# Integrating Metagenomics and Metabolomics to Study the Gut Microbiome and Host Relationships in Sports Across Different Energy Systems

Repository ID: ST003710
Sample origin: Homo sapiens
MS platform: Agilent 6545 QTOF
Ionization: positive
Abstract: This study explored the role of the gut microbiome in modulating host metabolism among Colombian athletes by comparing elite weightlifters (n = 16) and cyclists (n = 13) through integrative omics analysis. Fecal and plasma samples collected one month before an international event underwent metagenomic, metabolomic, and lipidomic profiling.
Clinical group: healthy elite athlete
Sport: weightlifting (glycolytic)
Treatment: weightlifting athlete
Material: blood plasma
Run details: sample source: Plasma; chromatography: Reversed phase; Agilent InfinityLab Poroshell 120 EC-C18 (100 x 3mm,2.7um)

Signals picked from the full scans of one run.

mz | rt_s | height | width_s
149.023 | 452 | 1.1e3 | 14
948.511 | 453 | 6.5e3 | 11
664.063 | 453 | 3.3e3 | 9
1072.908 | 453 | 2.3e3 | 6
919.637 | 453 | 2.2e3 | 7
804.810 | 453 | 2.2e3 | 9
920.215 | 453 | 1.7e3 | 6
603.604 | 453 | 1.5e3 | 8
947.999 | 453 | 1.3e3 | 11
1073.245 | 453 | 1.3e3 | 11
805.442 | 453 | 1.3e3 | 7
715.391 | 453 | 1.1e3 | 4
829.448 | 454 | 5.8e3 | 11
737.956 | 454 | 5.5e3 | 11
738.067 | 454 | 3.6e3 | 11
664.163 | 454 | 3.5e3 | 11
804.936 | 454 | 2.8e3 | 8
919.926 | 454 | 2.7e3 | 10
663.961 | 454 | 2.7e3 | 13
947.657 | 454 | 2.3e3 | 5
829.751 | 454 | 2.1e3 | 12
920.355 | 454 | 1.9e3 | 8
829.900 | 454 | 1.8e3 | 13
829.879 | 454 | 1.7e3 | 11
1072.741 | 454 | 1.4e3 | 9
737.290 | 454 | 1.3e3 | 10
948.142 | 454 | 1.3e3 | 15
919.497 | 454 | 1.3e3 | 14
737.679 | 454 | 1.2e3 | 11
738.290 | 454 | 1.2e3 | 14
568.245 | 455 | 4.7e3 | 3
299.139 | 455 | 3.5e3 | 5
584.263 | 455 | 2.6e3 | 4
207.175 | 455 | 2.1e3 | 20
583.254 | 455 | 1.5e3 | 6
948.277 | 455 | 1.5e3 | 9
586.374 | 456 | 2.4e3 | 7
156.975 | 456 | 1.2e3 | 12
919.781 | 457 | 2.9e3 | 11
715.613 | 458 | 2.1e3 | 14
209.118 | 459 | 5.0e3 | 4
251.127 | 459 | 2.1e3 | 8
251.129 | 460 | 3.1e3 | 7
414.300 | 461 | 4.2e3 | 4
448.307 | 461 | 3.7e3 | 5
488.298 | 461 | 3.0e3 | 4
432.310 | 461 | 2.7e3 | 5
919.645 | 461 | 1.8e3 | 8
450.321 | 461 | 1.5e3 | 6
210.185 | 462 | 2.5e3 | 4
266.248 | 462 | 1.9e3 | 4
626.353 | 462 | 1.9e3 | 5
107.086 | 462 | 1.5e3 | 17
84.937 | 462 | 1.1e3 | 30
118.097 | 463 | 1.1e3 | 30
829.327 | 464 | 1.4e3 | 9
464.283 | 465 | 3.6e3 | 4
427.161 | 466 | 1.3e3 | 4
99.959 | 466 | 1.2e3 | 7
328.248 | 468 | 7.7e3 | 5
149.023 | 468 | 3.3e3 | 5
585.270 | 468 | 3.2e3 | 5
177.127 | 468 | 2.6e3 | 5
117.935 | 469 | 1.9e3 | 6
215.107 | 469 | 1.2e3 | 5
198.185 | 472 | 5.6e3 | 4
233.191 | 472 | 4.3e3 | 4
275.201 | 472 | 4.3e3 | 4
257.176 | 472 | 3.3e3 | 5
249.222 | 472 | 2.0e3 | 11
737.396 | 473 | 2.1e3 | 6
360.274 | 473 | 1.5e3 | 7
75.974 | 473 | 1.3e3 | 36
105.070 | 477 | 1.8e3 | 9
512.334 | 478 | 3.6e3 | 8
101.950 | 478 | 1.2e3 | 3
135.117 | 478 | 1.1e3 | 8
107.049 | 479 | 5.8e3 | 7
334.124 | 479 | 5.1e3 | 5
295.063 | 479 | 3.3e3 | 4
464.283 | 479 | 3.1e3 | 4
318.078 | 479 | 3.0e3 | 4
123.117 | 479 | 1.5e3 | 18
487.228 | 479 | 1.4e3 | 3
498.171 | 479 | 1.3e3 | 4
163.113 | 479 | 1.3e3 | 5
205.123 | 480 | 1.8e3 | 7
147.081 | 480 | 1.7e3 | 5
261.080 | 480 | 1.7e3 | 5
830.084 | 480 | 1.3e3 | 6
119.087 | 480 | 1.2e3 | 14
346.008 | 481 | 1.9e3 | 8
102.947 | 481 | 1.2e3 | 19
223.133 | 482 | 5.9e3 | 4
67.998 | 482 | 1.3e3 | 7
228.196 | 483 | 1.7e3 | 6
109.101 | 484 | 3.5e3 | 10
211.169 | 484 | 1.8e3 | 12
175.148 | 484 | 1.4e3 | 9
250.178 | 485 | 4.1e3 | 10
